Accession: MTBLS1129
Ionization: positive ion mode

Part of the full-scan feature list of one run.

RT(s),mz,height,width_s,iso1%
13,231.907,5.9e3,10,-
14,255.942,8.8e3,3,-
14,218.974,4.9e3,8,-
15,232.927,6.3e3,14,-
15,272.936,5.4e3,11,-
16,259.143,7.8e3,3,-
16,220.026,6.5e3,2,-
16,265.146,3.0e4,2,10
16,295.119,1.9e4,2,12
17,185.022,6.7e3,2,-
17,146.164,4.0e4,2,-
17,112.111,3.7e4,3,7
17,305.148,7.6e3,1,-
18,187.057,2.7e4,2,-
18,257.979,1.9e4,1,-
18,126.997,9.1e3,3,-
18,168.025,8.1e3,2,-
18,168.566,7.7e3,2,-
18,145.007,7.5e3,2,-
18,274.968,7.1e3,2,-
18,186.034,5.1e3,1,-
18,188.057,5.1e3,2,-
18,111.009,4.0e4,2,-
18,112.005,4.0e4,2,-
18,82.012,3.3e4,2,13
18,151.034,3.2e4,2,19
18,171.100,2.1e4,2,17
18,169.045,2.1e4,1,-
18,198.941,1.9e4,2,-
18,146.028,1.6e4,2,-
18,255.942,1.5e4,1,-
18,178.121,1.1e4,2,-
18,323.092,9.6e3,2,-
18,210.597,8.1e3,1,-
18,216.950,7.7e3,2,-
18,300.076,7.5e3,1,-
18,182.091,5.9e3,1,39
18,186.635,5.9e3,2,-
18,73.531,5.9e3,2,-
18,206.618,5.9e3,2,-
18,159.562,5.7e3,2,-
18,239.035,5.0e3,2,-
18,195.088,4.8e3,2,-
19,225.988,2.9e4,1,-
19,204.134,2.7e4,1,-
19,398.217,1.3e4,2,-
19,95.058,1.3e4,2,-
19,372.262,9.9e3,2,-
19,342.102,8.8e3,1,-
19,244.165,8.2e3,2,-
19,109.074,7.0e3,2,-
19,341.102,6.7e3,2,-
19,126.101,5.0e3,2,-
19,309.166,1.2e4,2,-
19,262.140,8.0e3,3,-
19,404.996,4.2e4,1,-
19,589.226,3.7e4,1,-
19,169.093,2.4e4,1,13
19,421.136,2.1e4,1,-
19,337.172,2.1e4,1,-
19,321.034,1.5e4,1,-
19,472.986,1.1e4,1,-
19,432.203,4.8e3,1,-
20,475.079,4.0e4,1,-
20,420.972,3.5e4,1,-
20,391.117,2.6e4,1,-
20,375.142,2.6e4,1,-
20,320.869,2.5e4,1,-
20,595.081,2.2e4,1,-
20,327.053,2.1e4,1,-
20,663.070,2.1e4,1,-
20,189.160,2.1e4,2,-
20,695.019,1.8e4,1,-
20,304.896,1.7e4,1,-
20,461.106,1.2e4,1,-
20,543.066,1.1e4,1,-
20,627.029,1.1e4,1,-
20,468.065,1.1e4,1,-
20,178.059,9.7e3,1,-
20,479.005,9.4e3,1,-
20,572.925,8.2e3,1,-
20,188.175,7.8e3,3,-
20,630.956,7.5e3,1,-
20,714.922,5.6e3,1,-
20,426.828,3.7e4,1,-
20,290.849,3.6e4,1,-
20,291.014,3.5e4,1,-
20,526.929,2.9e4,1,-
20,387.009,2.8e4,2,-
20,394.878,2.7e4,1,-
20,242.926,2.5e4,1,-
20,462.865,2.4e4,1,-
20,610.890,2.1e4,1,-
20,306.989,2.0e4,1,-
20,342.862,1.7e4,1,-
20,487.109,1.7e4,1,-
20,442.964,1.5e4,1,-
20,367.964,1.3e4,1,-
20,124.922,1.3e4,1,-
20,371.034,1.2e4,2,-
20,662.903,1.1e4,2,-
20,403.146,8.3e3,1,-
20,419.120,8.1e3,1,-
20,106.948,5.0e3,1,-
20,213.074,3.9e4,2,-
20,197.101,1.4e4,2,-
20,179.090,1.0e4,2,-
20,334.995,7.6e3,1,-
21,201.933,2.5e4,1,-
21,196.877,2.3e4,1,-
21,212.852,2.2e4,1,-
21,196.049,1.4e4,2,-
21,165.986,1.1e4,1,-
21,180.904,8.9e3,1,-
21,203.932,5.2e3,2,-
21,162.954,1.5e4,2,-
21,298.065,1.5e4,1,-
21,157.108,1.1e4,2,-
21,174.111,1.1e4,1,-
21,189.134,2.3e4,1,-
21,369.028,1.8e4,1,-
21,333.179,1.3e4,5,-
21,137.070,1.2e4,2,-
21,353.053,1.1e4,2,-
21,337.176,1.0e4,1,-
21,185.959,1.0e4,2,-
21,169.986,8.7e3,2,-
21,290.145,6.9e3,2,-
21,341.988,5.3e3,2,-
21,152.030,4.9e3,2,-
22,184.319,3.7e4,1,-
22,367.143,3.3e4,1,-
22,124.999,1.8e4,1,-
22,320.976,1.5e4,3,-
22,198.086,1.3e4,1,-
22,405.202,1.0e4,1,20
22,241.032,9.8e3,2,-
22,333.183,9.1e3,3,-
22,112.085,6.5e3,2,-
22,305.002,6.5e3,2,-
22,246.180,6.5e3,1,-
22,483.950,6.0e3,1,-
22,301.187,5.8e3,1,-
22,391.193,5.0e3,2,-
22,103.038,4.8e3,1,-
22,84.044,3.3e4,2,-
22,298.994,3.0e4,2,-
22,276.157,1.1e4,4,-
22,304.162,9.7e3,2,-
22,336.950,9.6e3,3,-
22,315.202,7.9e3,3,-
22,489.118,6.8e3,2,-
22,126.022,6.3e3,2,-
22,244.165,4.8e3,1,-
22,219.047,2.7e4,2,-
22,430.231,8.5e3,1,-
22,381.081,8.2e3,2,-
22,365.106,8.0e3,3,-
22,340.023,7.5e3,1,-
22,316.996,7.5e3,9,-
22,324.047,7.4e3,2,-
22,381.964,6.3e3,2,-
22,114.065,1.6e4,2,-
22,261.104,1.2e4,2,-
22,730.246,1.0e4,2,31
22,192.122,8.1e3,3,-
22,310.113,7.8e3,2,-
22,332.990,5.0e3,3,-
23,146.117,3.4e4,1,-
23,287.246,3.4e4,2,-
23,465.052,2.0e4,2,-
23,449.080,1.2e4,1,-
23,332.098,1.1e4,2,-
23,274.093,1.1e4,3,-
23,370.075,1.0e4,2,-
23,138.054,9.8e3,2,-
23,746.220,9.0e3,2,30
23,158.128,8.6e3,1,-
23,228.978,1.2e4,2,-
23,298.054,7.1e3,2,-
23,205.081,6.3e3,1,-
23,369.253,5.9e3,2,-
23,70.063,5.0e3,2,-
23,345.215,3.4e4,2,20
23,403.088,2.8e4,2,-
23,247.044,2.6e4,3,7
23,317.193,2.1e4,2,17
23,374.219,1.8e4,2,-
23,153.102,1.5e4,2,-
23,415.052,1.4e4,2,-
23,343.210,1.2e4,2,-
23,546.303,1.2e4,2,-
23,488.264,9.2e3,2,-
23,358.705,6.9e3,2,68
23,555.225,6.8e3,2,-
23,409.019,6.2e3,2,-
23,716.401,5.3e3,1,-
23,429.740,5.2e3,2,-
24,371.059,3.6e4,1,-
24,461.276,3.1e4,1,23
24,112.050,3.1e4,2,-
24,277.103,3.1e4,2,-
24,158.027,2.9e4,8,-
24,547.291,2.6e4,1,28
24,194.047,2.0e4,2,-
24,327.068,2.0e4,2,12
24,170.074,1.7e4,1,-
24,125.070,1.7e4,2,-
24,348.072,1.5e4,3,-
24,188.127,1.5e4,2,-
24,362.015,1.5e4,2,-
24,324.060,1.5e4,2,-
24,346.043,1.4e4,2,-
24,603.304,1.4e4,1,34
24,431.046,1.3e4,3,15
24,375.224,1.1e4,2,-
24,430.239,1.0e4,2,-
24,431.239,9.1e3,2,-
24,215.068,8.7e3,1,-
24,109.075,8.3e3,2,-
24,187.110,7.6e3,2,-
24,542.369,7.1e3,1,-
24,152.055,6.4e3,2,-
24,273.653,6.1e3,2,-
24,139.085,6.0e3,2,-
24,353.094,5.3e3,2,-
24,136.061,5.2e3,1,-
24,186.112,1.3e4,2,-
24,189.124,1.0e4,2,-
24,275.933,6.9e3,5,-
24,173.091,6.9e3,2,-
24,172.128,5.9e3,2,-
24,428.291,5.2e3,2,-
24,275.936,5.6e3,3,-
25,262.133,1.0e4,2,-
25,254.011,5.4e3,3,-
25,104.211,5.3e3,4,-
25,175.255,5.2e3,3,-
25,176.121,1.3e4,5,9
26,265.023,9.3e3,8,-
26,147.112,8.2e3,8,-
26,136.930,2.6e4,9,-
26,292.199,8.9e3,4,-
26,161.979,8.9e3,8,-
26,193.930,8.6e3,10,-
27,195.968,1.8e4,9,-
27,169.035,8.3e3,5,-
28,431.045,8.9e3,8,17
28,204.997,5.2e3,7,-
28,270.952,1.5e4,7,-
28,218.983,1.4e4,7,6
28,306.998,8.2e3,5,-
29,172.975,1.0e4,6,-
29,232.013,7.5e3,3,-
30,128.949,1.4e4,8,-
31,110.007,1.7e4,7,16
31,156.040,8.7e3,2,-
31,214.917,6.8e3,4,-
31,159.968,5.4e3,5,-
31,316.055,3.7e4,1,-
31,97.990,3.3e4,3,-
31,141.000,2.0e4,2,-
31,273.957,1.5e4,1,-
31,88.022,1.4e4,3,-
31,416.217,1.4e4,3,-
32,160.133,2.0e4,2,-
32,202.038,2.0e4,2,-
32,277.103,1.8e4,3,-
32,125.070,1.1e4,2,-
32,152.057,8.0e3,2,-
32,167.118,1.4e4,2,-
32,254.007,5.9e3,2,-
32,196.986,2.3e4,2,5
32,130.086,1.0e4,3,-
32,150.982,6.3e3,1,-
32,181.008,5.2e3,2,-
33,186.112,2.4e4,2,-
33,327.068,2.1e4,3,11
33,517.263,1.4e4,2,26
33,189.122,1.4e4,1,-
33,371.114,1.2e4,1,-
33,263.008,1.1e4,2,-
33,267.059,8.9e3,1,-
33,210.017,7.5e3,1,-
33,368.992,6.5e3,2,-
33,358.702,5.2e3,1,36
33,331.048,5.0e3,3,-
33,415.046,4.8e3,2,28
33,324.059,2.1e4,2,11
33,346.039,9.7e3,2,-
33,362.012,6.7e3,2,-
33,280.139,5.2e3,2,-
33,262.130,2.7e4,2,13
33,226.961,2.6e4,3,-
33,201.007,2.4e4,2,-
33,152.003,2.3e4,2,7
33,170.013,2.1e4,3,6
33,309.050,1.2e4,2,-
33,236.073,1.1e4,6,-
33,173.012,6.7e3,2,-
33,154.035,5.8e3,3,-
33,226.083,5.1e3,2,-
34,113.964,2.6e4,34,7
34,237.027,2.5e4,2,-
34,110.012,2.4e4,3,-
34,188.023,2.3e4,3,-
34,110.976,2.1e4,2,-
34,297.015,1.8e4,2,-
34,136.024,1.5e4,2,-
34,375.007,5.6e3,2,-
34,316.990,5.2e3,3,-
34,343.020,5.1e3,2,-
34,304.957,4.9e3,3,-
34,424.993,4.9e3,2,-
34,206.034,4.8e3,2,-
34,346.996,1.2e4,2,-
34,252.988,1.2e4,3,-
34,302.971,5.9e3,3,-
34,96.044,7.5e3,2,-
34,285.978,7.3e3,3,-
35,337.056,9.3e3,2,-
35,461.274,6.7e3,2,-
35,87.027,6.4e3,2,-
35,151.059,4.8e3,2,-
35,324.044,2.8e4,2,10
35,265.023,1.8e4,5,-
35,461.269,7.7e3,3,21
36,160.030,9.3e3,3,-
36,110.035,3.8e4,2,-
36,357.038,3.2e4,2,22
36,137.898,2.7e4,1,-
36,205.021,2.7e4,3,-
36,193.003,2.4e4,3,-
36,374.029,2.3e4,2,-
36,409.003,2.2e4,2,-
36,311.032,2.2e4,2,12
36,295.063,1.3e4,2,-
36,156.020,1.1e4,2,11
36,236.970,1.0e4,2,-
36,120.020,9.3e3,3,7
36,108.514,8.0e3,3,-
36,341.058,6.2e3,2,29
36,94.040,5.9e3,3,-
36,292.000,5.4e3,2,23
36,140.068,5.3e3,2,-
36,272.967,2.4e4,4,-
36,237.989,2.0e4,3,-
36,117.520,1.0e4,3,-
36,239.009,7.0e3,2,-
36,88.001,5.4e3,3,-
37,206.139,7.3e3,2,-
38,134.117,5.4e3,18,-
39,229.152,8.9e3,3,-
39,110.008,2.0e4,2,-
39,156.040,6.1e3,8,15
40,282.119,2.6e4,3,12
40,150.077,9.8e3,3,-
40,279.096,5.2e3,2,-
40,428.285,4.9e3,3,28
41,172.015,1.1e4,3,16
41,250.025,1.1e4,4,-
41,288.962,1.0e4,4,-
41,510.012,8.1e3,3,21
41,181.021,7.4e3,3,19
41,487.014,5.0e3,3,-
41,455.951,4.8e3,3,-
41,320.030,2.2e4,3,-
41,158.154,1.8e4,4,11
41,232.013,1.6e4,4,-
41,343.025,1.5e4,3,-
41,366.035,1.1e4,3,24
41,297.039,9.4e3,3,-
41,269.529,8.9e3,3,-
41,167.996,8.7e3,4,-
41,227.035,8.7e3,3,-
41,255.006,8.5e3,4,-
41,221.014,8.4e3,3,-
41,510.007,8.2e3,3,21
41,84.045,7.7e3,4,-
41,338.039,6.4e3,2,-
41,257.063,5.6e3,2,-
41,449.072,5.3e3,2,35
41,361.032,5.2e3,3,-
41,116.511,5.1e3,4,-
41,110.036,3.8e4,3,-
41,273.041,1.1e4,3,-
41,278.020,7.8e3,4,-
41,209.022,7.6e3,3,9
41,229.976,6.9e3,3,-
41,125.517,6.8e3,4,-
41,198.025,5.7e3,4,-
41,135.029,5.5e3,4,-
41,418.001,5.3e3,3,-
42,241.153,7.1e3,3,16
44,174.992,4.9e3,6,-
44,128.951,1.7e4,79,-
45,156.044,5.8e3,4,-
45,203.034,5.2e3,6,-
45,255.945,4.9e3,6,-
45,273.955,6.0e3,7,-
